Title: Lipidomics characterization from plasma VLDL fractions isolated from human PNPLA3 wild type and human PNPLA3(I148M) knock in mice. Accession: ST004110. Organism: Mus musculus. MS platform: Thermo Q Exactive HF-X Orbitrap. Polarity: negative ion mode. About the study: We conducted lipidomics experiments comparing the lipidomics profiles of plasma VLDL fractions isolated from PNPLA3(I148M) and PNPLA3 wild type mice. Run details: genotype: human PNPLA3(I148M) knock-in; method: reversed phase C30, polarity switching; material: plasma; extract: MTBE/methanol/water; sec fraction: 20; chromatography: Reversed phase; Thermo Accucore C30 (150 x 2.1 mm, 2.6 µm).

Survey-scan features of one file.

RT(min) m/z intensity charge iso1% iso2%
21.52 249.0490 6.2e5 - - -
21.61 506.8971 2.2e5 - - -
21.62 249.0422 7.3e5 - - -
21.62 248.9449 3.0e5 - - -
21.65 248.9008 8.8e5 - - -
21.65 504.9005 4.0e5 - - -
21.66 249.0496 6.0e5 - - -
21.66 249.0053 3.4e5 - - -
21.71 502.9034 3.2e5 - - -
21.75 249.0021 2.9e5 - - -
21.96 248.9422 3.3e5 - - -
21.99 346.8721 2.3e5 - - -
22.05 249.0015 2.6e5 - - -
22.09 249.0449 8.8e5 - - -
22.14 249.0055 3.2e5 - - -
22.15 249.0490 6.7e5 - - -
22.19 248.8980 8.0e5 - - -
22.24 813.5990 2.8e5 - - -
22.25 346.8720 2.8e5 - - -
22.27 248.9493 3.3e5 - - -
22.30 248.9441 2.7e5 - - -
22.34 688.9583 2.9e5 - - -
22.37 426.9682 4.6e6 1 10 5
22.37 248.9010 9.0e5 - - -
22.37 248.9387 3.3e5 - - -
22.37 543.0274 2.6e5 - - -
22.39 226.9784 8.2e5 - - -
22.45 667.6246 3.2e5 - - -
22.48 556.5014 3.7e5 - - -
22.48 248.9493 2.6e5 - - -
22.49 249.0490 7.3e5 - - -
22.51 249.0044 2.8e5 - - -
22.57 248.9451 3.0e5 - - -
22.58 611.5616 4.8e5 1 57 -
22.61 695.6557 3.2e5 - - -
22.65 248.9050 6.3e5 - - -
22.71 248.8976 7.3e5 - - -
22.71 248.9409 3.3e5 - - -
22.73 248.9015 9.8e5 - - -
22.73 555.4985 9.2e5 - - -
22.73 293.1762 6.6e5 - - -
22.73 249.0414 5.8e5 - - -
22.73 249.0017 3.3e5 - - -
22.73 541.4832 2.8e5 - - -
22.73 723.6868 2.3e5 - - -
22.74 249.0452 9.6e5 - - -
22.74 725.6430 7.0e5 1 40 -
22.74 385.9393 2.8e5 - - -
22.74 649.6515 2.4e5 1 59 -
22.76 243.1100 4.3e6 1 11 -
22.76 289.1156 2.0e6 - - -
22.76 229.0942 2.0e6 1 11 -
22.76 312.0429 1.9e6 1 7 -
22.76 729.6167 1.8e6 1 52 -
22.76 275.1000 1.1e6 1 13 -
22.76 306.1059 9.6e5 - - -
22.76 247.1052 6.9e5 - - -
22.76 331.9729 5.5e5 - - -
22.76 372.1138 4.5e5 - - -
22.76 343.1241 4.3e5 - - -
22.76 481.4634 3.7e5 - - -
22.76 509.4946 3.6e5 1 36 -
22.76 244.0554 3.4e5 - - -
22.76 1027.8678 3.3e5 1 53 -
22.76 495.4791 3.2e5 - - -
22.76 425.4006 2.8e5 - - -
22.76 237.0758 2.7e5 - - -
22.76 397.3689 2.5e5 - - -
22.77 357.1033 2.6e7 1 11 2
22.77 315.0926 5.8e6 1 10 3
22.77 286.0660 2.7e6 1 7 -
22.77 745.6118 2.2e6 1 55 13
22.77 343.0874 2.0e6 1 10 -
22.77 316.9482 1.8e6 1 7 -
22.77 383.0800 1.1e6 1 11 -
22.77 452.9234 9.4e5 - - -
22.77 263.9854 6.9e5 - - -
22.77 371.1189 6.6e5 1 15 -
22.77 306.9195 5.8e5 - - -
22.77 467.4477 3.7e5 2 75 -
22.77 287.0987 3.5e5 - - -
22.77 238.9317 3.5e5 - - -
22.77 442.8945 3.0e5 - - -
22.77 212.9876 2.6e5 - - -
22.77 333.9385 2.5e5 - - -
22.77 411.3849 2.5e5 - - -
22.77 621.6199 2.4e5 1 48 -
22.77 743.5959 2.2e5 - - -
22.77 489.9302 2.2e5 - - -
22.77 321.9440 2.2e5 - - -
22.79 248.9620 1.9e7 1 6 -
22.79 265.0712 1.3e6 1 11 38
22.79 353.9548 5.1e5 - - -
22.79 330.1121 4.6e5 1 35 -
22.79 453.4318 3.6e5 1 40 -
22.79 701.5853 3.1e5 1 52 -
22.79 735.5828 2.8e5 1 51 -
22.79 369.1031 2.6e5 - - -
22.79 355.0874 2.6e5 - - -
22.79 523.5101 2.2e5 - - -
22.79 402.9851 2.2e5 - - -
22.80 279.0868 2.7e6 1 11 36
22.80 251.0915 5.2e5 - - -
22.80 588.8985 4.2e5 - - -
22.80 439.4160 4.0e5 1 28 -
22.80 272.0505 3.9e5 - - -
22.80 374.9070 3.6e5 - - -
22.80 290.1193 2.7e5 - - -
22.80 510.8820 2.6e5 - - -
22.80 399.9600 2.5e5 - - -
22.80 264.9344 2.5e5 - - -
22.80 635.6361 2.2e5 - - -
22.80 346.9974 2.2e5 - - -
22.80 663.6678 2.2e5 - - -
22.80 537.5259 2.1e5 - - -
22.80 204.9701 2.1e5 - - -
22.81 731.6229 2.5e5 - - -
22.83 242.1763 2.6e5 - - -
22.85 249.0419 6.4e5 - - -
22.85 253.1447 3.1e5 - - -
22.85 222.9692 2.9e5 - - -
22.86 209.1543 2.2e5 - - -
22.87 426.9682 4.4e6 1 10 -
22.87 770.9614 3.2e5 - - -
22.89 543.0272 2.8e5 - - -
22.93 248.8978 7.4e5 - - -
22.96 249.0054 3.5e5 - - -
22.96 248.9450 2.7e5 - - -
23.05 249.0482 7.5e5 - - -
23.07 248.9493 2.8e5 - - -
23.08 583.5302 6.7e5 - - -
23.11 249.0440 8.3e5 - - -
23.11 249.0049 3.2e5 - - -
23.13 248.8980 6.9e5 - - -
23.24 248.9399 3.2e5 - - -
23.30 248.9060 3.6e5 - - -
23.36 249.0044 3.0e5 - - -
23.36 485.4203 2.6e5 - - -
23.38 248.9447 3.8e5 - - -
23.45 262.0751 2.4e5 - - -
23.49 249.0017 3.0e5 - - -
23.51 248.9406 3.2e5 - - -
23.52 248.9013 8.8e5 - - -
23.54 248.9493 2.7e5 - - -
23.61 248.9423 3.4e5 - - -
23.62 249.0491 7.6e5 - - -
23.77 248.9494 2.9e5 - - -
23.81 249.0039 3.6e5 - - -
23.90 248.9040 8.2e5 - - -
23.95 249.0451 9.6e5 - - -
23.95 248.9972 4.1e5 - - -
24.05 249.0500 5.5e5 - - -
24.08 249.0019 2.9e5 - - -
24.09 513.4516 2.8e5 - - -
24.11 499.4360 8.0e5 - - -
24.11 639.5932 4.1e5 - - -
24.12 248.8969 5.8e5 - - -
24.12 797.6035 2.6e5 - - -
24.24 248.9451 2.8e5 - - -
24.31 528.4701 4.6e5 - - -
24.32 224.9317 2.2e5 - - -
24.35 527.4671 1.2e6 - - -
24.35 584.5331 3.2e5 - - -
24.37 248.8979 7.2e5 - - -
24.40 249.0016 3.1e5 - - -
24.47 249.0408 4.5e5 - - -
24.53 230.0472 6.6e5 - - -
24.54 249.0057 3.7e5 - - -
24.56 248.9491 2.4e5 - - -
24.65 248.9447 3.1e5 - - -
24.67 813.5989 3.3e5 - - -
24.70 248.9038 8.0e5 - - -
24.91 249.0488 7.5e5 - - -
24.95 249.0061 3.2e5 - - -
24.98 248.8965 5.0e5 - - -
25.01 248.9492 3.0e5 - - -
25.13 248.9972 2.8e5 - - -
25.14 248.9404 3.4e5 - - -
25.17 248.8967 5.5e5 - - -
25.17 500.4393 4.0e5 - - -
25.20 212.9789 2.2e5 - - -
25.29 229.0441 8.5e6 - - -
25.29 249.0412 4.1e5 - - -
25.33 299.0976 7.4e5 - - -
25.33 367.1353 5.0e5 - - -
25.33 231.1100 3.5e5 - - -
25.34 329.1083 9.0e6 1 11 2
25.34 215.1147 4.3e6 1 10 -
25.34 261.1207 3.1e6 1 10 -
25.34 201.0989 4.3e5 - - -
25.34 656.8863 3.0e5 - - -
25.34 299.1478 2.6e5 - - -
25.36 316.9482 2.4e6 1 8 -
25.36 452.9234 9.1e5 1 8 -
25.36 427.1563 8.3e5 1 18 -
25.36 588.8988 5.3e5 - - -
25.36 313.1634 4.8e5 - - -
25.36 359.1691 4.3e5 - - -
25.36 375.1641 3.2e5 - - -
25.36 443.1514 3.0e5 - - -
